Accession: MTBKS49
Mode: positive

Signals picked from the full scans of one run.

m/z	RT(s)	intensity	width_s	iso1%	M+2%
393.277	804	4.7e1	10	-	-
311.258	804	3.5e1	11	-	-
634.422	804	3.5e1	4	-	-
706.275	805	3.5e1	10	-	-
140.991	805	8.0e1	6	-	-
622.277	805	5.9e1	8	-	-
658.296	806	1.5e2	28	-	-
689.285	806	1.5e2	28	44	-
142.989	806	4.6e1	5	-	-
721.285	806	4.5e1	3	-	-
572.470	806	4.1e1	10	-	-
353.266	806	8.0e1	6	37	-
140.994	806	7.5e1	5	-	-
631.405	806	3.8e1	6	-	-
674.282	807	6.3e1	6	-	-
595.474	807	5.4e1	5	-	-
691.289	808	4.7e1	12	-	-
621.270	808	7.2e1	6	-	-
600.420	808	5.3e1	10	-	-
638.274	809	1.1e2	18	-	-
393.283	809	4.4e1	5	-	-
559.396	809	3.8e1	3	-	-
654.268	809	3.7e1	9	-	-
615.412	809	8.2e1	18	-	-
245.879	809	4.5e1	2	-	-
817.506	809	3.7e1	3	-	-
182.961	810	1.2e2	54	-	-
145.955	810	7.1e1	29	-	-
392.277	810	6.0e1	3	-	-
723.284	810	3.6e1	6	-	-
671.275	811	1.1e2	24	68	-
637.270	811	9.2e1	11	-	-
471.204	811	4.5e1	3	-	-
638.271	811	1.1e2	10	-	-
616.415	811	7.7e1	13	-	-
470.208	811	6.6e1	7	50	-
139.986	811	4.7e1	3	-	-
677.375	811	3.9e1	12	-	-
705.279	812	6.4e1	10	-	-
690.294	812	5.1e1	14	-	-
633.418	812	6.8e1	18	-	-
659.306	812	5.9e1	5	-	-
559.402	812	4.5e1	12	50	-
513.359	813	1.7e2	18	44	-
716.400	813	3.6e1	4	-	-
599.414	814	7.4e1	7	-	-
541.388	814	5.7e1	10	-	-
375.165	814	6.9e1	4	-	-
245.882	814	4.2e1	4	-	-
531.371	815	9.1e1	18	-	-
469.285	815	7.3e1	8	-	-
617.415	815	5.7e1	4	-	-
732.560	815	4.2e1	19	-	-
617.425	815	6.2e1	18	-	-
634.421	815	3.6e1	4	-	-
524.371	816	9.8e1	20	-	-
599.418	816	5.9e1	8	-	-
606.250	816	6.4e1	10	-	-
469.280	817	6.2e1	13	-	-
674.292	817	5.6e1	7	-	-
671.268	817	7.6e1	7	-	-
595.471	817	5.1e1	8	-	-
873.445	817	3.5e1	4	-	-
281.063	818	4.2e1	13	-	-
631.395	818	4.1e1	3	-	-
471.209	818	3.8e1	10	-	-
687.272	818	5.4e1	7	36	-
140.994	819	6.8e1	8	-	-
470.206	819	5.8e1	6	-	-
597.474	819	4.9e1	5	-	-
559.396	819	3.6e1	8	-	-
677.382	819	3.6e1	6	-	-
280.264	820	8.3e1	7	-	-
245.880	820	4.7e1	8	-	-
595.258	820	4.2e1	5	-	-
707.292	820	3.9e1	14	-	-
186.982	821	4.8e1	19	-	-
223.988	822	4.4e1	22	-	-
715.406	824	7.3e1	15	-	-
670.299	824	6.1e1	8	-	-
654.273	824	5.7e1	17	-	-
638.275	824	1.0e2	21	-	-
659.305	824	4.3e1	6	-	-
688.289	824	4.2e1	6	-	-
606.258	825	5.6e1	4	-	-
609.269	825	4.4e1	5	-	-
597.482	825	4.2e1	12	-	-
573.480	825	3.7e1	13	-	-
280.260	825	8.1e1	7	30	-
689.291	826	7.9e1	15	-	-
641.284	826	5.2e1	10	-	-
703.289	826	4.6e1	13	-	-
873.430	827	3.7e1	5	-	-
101.967	827	5.7e1	20	-	-
705.280	827	5.2e1	11	-	-
572.479	827	4.7e1	7	-	-
671.281	828	1.1e2	15	-	-
657.290	828	1.5e2	7	-	-
817.515	828	4.1e1	8	-	-
313.274	828	3.8e1	12	-	-
637.271	828	3.5e1	13	-	-
140.994	829	7.0e1	4	-	-
383.254	829	7.2e1	6	-	-
599.411	830	1.4e2	4	-	-
616.416	830	1.3e2	9	-	-
399.248	831	4.8e1	8	-	-
145.955	831	6.3e1	34	-	-
654.262	831	3.6e1	6	-	-
280.263	832	1.0e2	10	22	-
317.212	832	5.6e1	9	-	-
672.282	832	4.6e1	5	-	-
632.401	832	5.7e1	6	-	-
581.409	832	4.1e1	6	-	-
139.988	833	6.0e1	26	-	-
245.876	833	4.2e1	6	-	-
658.295	833	5.4e1	9	-	-
557.387	833	4.7e1	7	-	-
705.297	833	3.5e1	9	-	-
223.988	834	3.5e1	14	-	-
759.447	835	4.3e1	7	-	-
101.965	835	4.1e1	9	-	-
633.412	835	1.6e2	9	-	-
687.285	835	6.8e1	16	-	-
613.485	835	3.7e1	14	-	-
650.419	835	3.6e1	4	-	-
703.301	836	7.4e1	8	49	-
631.400	837	7.9e1	16	-	-
513.357	837	4.4e1	10	-	-
732.571	837	4.1e1	3	-	-
687.300	837	7.9e1	3	-	-
670.300	838	1.0e2	15	-	-
657.288	838	9.3e1	3	-	-
707.471	838	6.5e1	23	-	-
531.368	838	4.8e1	4	-	-
245.882	838	3.8e1	6	-	-
671.298	838	1.6e2	17	-	-
669.278	838	5.1e1	9	-	-
383.254	839	6.3e1	7	-	-
572.468	839	4.7e1	6	-	-
780.558	839	4.2e1	7	-	-
703.292	839	6.4e1	9	-	-
818.505	839	4.1e1	4	-	-
623.295	839	3.8e1	3	-	-
732.563	840	5.4e1	6	48	-
601.420	840	5.2e1	12	-	-
139.990	840	4.7e1	5	-	-
399.308	840	4.1e1	7	-	-
709.482	840	4.2e1	15	59	-
708.469	841	4.3e1	9	-	-
557.383	841	4.2e1	4	-	-
657.295	842	7.7e1	9	-	-
280.238	843	7.2e1	6	-	-
337.148	843	5.0e1	3	-	-
597.488	843	5.8e1	4	-	-
393.276	843	3.6e1	3	-	-
335.153	844	8.4e1	15	-	-
672.289	844	6.1e1	7	-	-
392.270	844	5.0e1	8	-	-
572.482	844	4.5e1	3	-	-
707.467	845	7.4e1	10	29	-
780.560	845	4.7e1	7	-	-
418.201	845	4.6e1	9	-	-
669.277	845	4.1e1	5	-	-
813.518	845	4.5e1	16	-	-
757.459	845	3.6e1	3	-	-
147.934	846	1.1e2	24	-	-
687.302	846	6.7e1	5	44	-
140.993	847	5.7e1	4	-	-
139.988	847	4.5e1	15	-	-
489.353	847	4.1e1	6	-	-
817.479	847	1.3e2	17	58	-
605.379	847	5.4e1	11	39	-
653.266	847	3.5e1	14	-	-
443.328	848	4.5e1	4	-	-
513.248	848	4.0e1	7	-	-
596.474	848	3.9e1	8	-	-
186.981	848	3.9e1	16	-	-
384.256	848	3.6e1	4	-	-
352.316	848	3.6e1	6	-	-
607.286	848	3.5e1	7	-	-
812.525	848	7.8e1	6	-	-
605.371	848	5.4e1	6	40	-
732.560	848	4.9e1	6	-	-
575.406	848	3.8e1	5	-	-
263.235	849	1.0e2	5	-	-
635.424	849	8.2e1	6	-	-
451.281	849	5.3e1	6	-	-
418.207	849	4.1e1	10	-	-
631.402	849	1.5e2	18	-	-
184.985	849	7.4e1	18	-	-
280.234	849	6.3e1	3	-	-
648.401	849	4.4e1	8	-	-
291.194	850	6.5e1	12	-	-
395.251	850	5.9e1	6	-	-
584.417	850	4.5e1	5	-	-
744.476	850	4.3e1	14	-	-
313.269	850	4.3e1	11	-	-
167.106	850	4.3e1	4	-	-
761.484	850	4.1e1	9	-	-
681.410	850	3.6e1	6	-	-
